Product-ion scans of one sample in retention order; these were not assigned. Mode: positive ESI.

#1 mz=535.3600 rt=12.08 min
107.0585,36; 213.1963,36; 265.7475,35; 321.1168,58; 342.0132,33; 342.7290,35; 376.1736,426; 377.1767,999; 378.1789,914; 378.7246,36; 431.2224,33; 432.2389,92; 433.2391,396; 434.2416,774; 466.3004,32; 475.8720,95; 489.3030,45; 490.3030,258

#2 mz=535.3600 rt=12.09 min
432.2353,22; 433.2399,117; 434.2308,155; 489.3060,274; 490.2936,999; 490.9605,49

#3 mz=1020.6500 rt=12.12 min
449.9909,782; 626.4355,668; 687.6434,608; 713.1387,673; 792.6473,366; 803.8535,440; 832.7631,450; 883.2239,321; 900.1964,573; 914.8252,345; 915.7854,356; 921.0601,413; 922.3540,328; 926.5781,335; 966.4530,382; 984.6155,335; 1002.6116,999; 1003.6117,631

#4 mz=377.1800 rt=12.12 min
117.0094,26; 119.0847,21; 263.0453,122; 264.0486,471; 265.0509,534; 319.1060,46; 320.1111,407; 321.1136,999; 377.1778,402

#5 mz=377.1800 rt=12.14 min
195.1230,55; 265.1648,41; 319.1404,50; 320.0615,437; 321.0740,999; 322.2813,22; 359.1139,140

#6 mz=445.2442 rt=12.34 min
183.0059,40; 245.2634,26; 263.2273,46; 325.3108,22; 341.1339,43; 382.2940,25; 389.1813,139; 399.3612,25; 400.2199,41; 427.3701,57; 428.4705,140; 429.1041,999

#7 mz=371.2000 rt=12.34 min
101.0594,34; 116.9676,60; 118.9832,10; 159.0201,124; 165.0305,14; 195.0350,410; 211.0511,13; 215.0820,198; 268.9488,32; 301.1208,13; 310.9955,40; 329.0063,40; 353.0422,15; 371.1965,999

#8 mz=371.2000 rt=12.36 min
101.0431,60; 128.9738,126; 146.9973,99; 158.9656,394; 164.9998,71; 195.0026,140; 210.9886,42; 215.0519,999; 241.1206,123; 259.1802,438; 294.9655,65; 301.1609,47; 311.0836,94; 315.2144,79; 328.9805,566; 353.1735,181; 354.2533,45; 355.1132,143

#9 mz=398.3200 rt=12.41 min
85.0641,113; 156.9917,37; 213.2571,22; 219.1353,107; 227.0446,45; 237.1940,223; 241.0958,73; 255.2010,118; 269.1709,119; 283.1537,117; 297.2612,36; 299.1838,24; 335.2482,35; 339.2379,999; 340.3000,37; 353.3314,83; 380.1409,71; 381.3023,58

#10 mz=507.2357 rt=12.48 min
176.9861,72; 194.9333,423; 313.3249,144; 353.3291,111; 354.2858,107; 384.3760,72; 415.1909,296; 416.2171,215; 421.2412,265; 445.3171,452; 448.3109,71; 449.3748,131; 450.3091,76; 453.2457,104; 463.2814,707; 489.3171,635; 490.3969,999; 491.4399,172

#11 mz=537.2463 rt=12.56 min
149.0440,952; 150.0429,180; 167.0544,176; 184.0721,287; 221.0828,96; 281.0497,683; 282.0497,858; 299.0601,796; 300.0605,999; 342.0162,129; 344.9745,141; 345.9742,292; 359.0266,128; 360.0292,160; 415.0351,198; 416.0347,657; 419.8498,320; 478.8619,200

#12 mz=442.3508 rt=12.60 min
125.1273,102; 144.9901,495; 151.1413,104; 165.1230,161; 221.1617,444; 239.2176,999; 242.2257,98; 245.2382,379; 263.3142,252; 270.2362,105; 271.2081,218; 299.2912,100; 365.2640,161; 379.3282,242; 383.2957,894; 397.2975,952; 424.2938,265; 425.2940,137

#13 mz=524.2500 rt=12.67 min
163.9761,61; 184.0161,30; 186.0872,21; 339.2495,381; 383.2968,71; 401.3568,40; 419.2319,35; 463.2823,25; 479.3496,360; 481.2225,999; 482.2263,71; 505.4280,59; 506.2920,483; 507.1238,53; 515.7034,35

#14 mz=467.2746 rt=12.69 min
109.0574,98; 261.0252,86; 337.1846,74; 389.2335,406; 391.0315,107; 393.3105,107; 396.1377,69; 403.4637,102; 406.7326,71; 409.2421,154; 411.1773,158; 421.4330,201; 422.2892,505; 435.1292,228; 448.1705,126; 449.2512,999; 450.3419,326; 458.8640,137

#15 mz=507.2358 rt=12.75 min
106.9847,68; 132.1123,72; 146.9812,545; 176.9914,419; 195.0015,999; 201.9896,79; 269.0389,100; 295.1058,65; 299.1386,114; 313.2723,758; 364.7628,88; 415.2185,222; 471.7965,78; 474.0703,77; 489.2593,141

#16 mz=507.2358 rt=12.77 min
147.0169,89; 181.1764,109; 195.0485,269; 383.3497,374; 408.3187,100; 409.3845,132; 414.7188,121; 415.3290,252; 419.3442,112; 444.1772,88; 448.2563,98; 449.3229,146; 462.4845,177; 471.4287,116; 488.4077,164; 489.3532,999; 490.3509,251; 498.9679,118

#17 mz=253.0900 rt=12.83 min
123.1000,38; 137.1140,38; 141.1461,60; 151.0076,99; 165.1201,44; 169.0502,59; 179.1473,63; 189.2241,43; 193.0088,100; 195.0762,364; 195.9106,39; 197.1172,36; 207.2143,121; 209.0308,45; 211.0746,460; 217.1989,281; 235.1307,999; 236.0642,36

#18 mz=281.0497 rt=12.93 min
123.1446,39; 151.1409,62; 155.1329,26; 165.1104,37; 169.1689,57; 193.2116,33; 205.1091,31; 207.1471,36; 221.2241,85; 223.1318,57; 235.2005,168; 237.2586,37; 238.1995,33; 239.0649,36; 245.2752,251; 262.3108,32; 263.2539,999; 264.2781,79

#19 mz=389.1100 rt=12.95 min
199.1482,87; 226.2006,71; 297.1260,97; 325.2763,92; 326.3005,89; 329.0901,166; 331.2988,101; 332.1889,162; 333.2319,470; 343.3297,82; 353.3505,136; 357.2393,69; 358.9893,74; 361.4027,124; 362.2883,69; 371.3455,999; 372.2596,230; 373.3735,115

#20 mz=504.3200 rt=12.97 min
361.2760,88; 362.2902,79; 363.2555,364; 486.4145,109; 487.3002,999

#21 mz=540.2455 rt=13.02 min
179.0459,26; 181.0251,42; 195.0403,23; 209.0562,21; 283.1078,45; 313.1185,139; 369.1810,354; 383.0640,23; 439.1260,558; 495.1881,999

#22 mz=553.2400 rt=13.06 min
455.4812,98; 466.3101,37; 479.3104,110; 480.2977,263; 488.8623,40; 492.7162,38; 493.3755,60; 495.2249,999; 496.3180,42; 507.5804,74; 508.3842,74; 509.3697,39; 517.2449,66; 521.8307,42; 534.5774,114; 535.4779,256; 536.4009,78; 544.9698,54

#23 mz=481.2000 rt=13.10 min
117.0095,999; 118.0127,258; 127.0148,821; 129.0190,250; 147.0197,565; 148.0230,175; 179.0457,329; 180.0493,145; 181.0500,154; 209.0559,199; 243.0167,211; 245.0210,144; 273.0273,517; 274.0305,508; 275.0318,639; 325.1822,142; 355.1916,197; 481.1990,180

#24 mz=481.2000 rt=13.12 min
126.9426,45; 146.9538,80; 147.9497,34; 149.0876,28; 194.9013,60; 196.0328,30; 197.0114,37; 242.9861,31; 272.9864,856; 273.9876,796; 274.9868,999; 325.1595,24; 340.3927,31; 355.2202,33; 383.2456,110; 425.0865,62; 451.2592,34; 463.4316,91

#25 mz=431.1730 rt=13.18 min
158.9884,29; 208.9214,35; 215.0573,160; 223.0134,33; 237.0952,47; 241.1510,143; 242.9929,45; 271.1505,325; 279.0526,140; 311.1997,33; 318.9820,300; 320.8697,242; 335.1624,911; 336.0690,27; 342.9561,78; 353.1097,65; 375.0785,999; 413.2412,57

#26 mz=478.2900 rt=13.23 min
273.0274,306; 337.2903,999; 338.2455,33; 433.3275,22; 460.3911,105

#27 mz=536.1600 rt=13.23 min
147.0647,33; 149.0442,488; 167.0546,97; 184.0722,105; 221.0832,121; 223.0624,97; 239.0938,59; 281.0499,819; 297.0817,27; 299.0605,999; 326.9634,35; 341.0161,100; 344.9752,125; 359.0270,141; 415.0349,617; 476.8669,23; 503.1052,96

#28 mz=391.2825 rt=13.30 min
113.0536,315; 148.9228,932; 166.9554,210; 261.0988,266; 279.0394,999; 279.9623,22; 328.0446,36; 331.1807,24; 346.2587,26; 355.1391,28; 373.2441,105

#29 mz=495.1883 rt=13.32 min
104.1027,28; 184.0328,113; 313.0645,21; 369.1713,154; 439.1521,999; 440.0051,26; 476.3433,218; 477.3483,202

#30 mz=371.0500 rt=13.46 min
116.9676,141; 159.0141,25; 192.8964,22; 195.0350,999; 268.9487,78; 285.0084,43; 310.9956,93; 329.0061,100; 353.0424,41; 355.0681,47; 371.0526,56

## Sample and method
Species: Mus musculus
Mass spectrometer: LTQ Orbitrap Velos
Time: 4 days
Method: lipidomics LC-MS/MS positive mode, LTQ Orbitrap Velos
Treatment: mock infection (PBS)
Material: lung
Project: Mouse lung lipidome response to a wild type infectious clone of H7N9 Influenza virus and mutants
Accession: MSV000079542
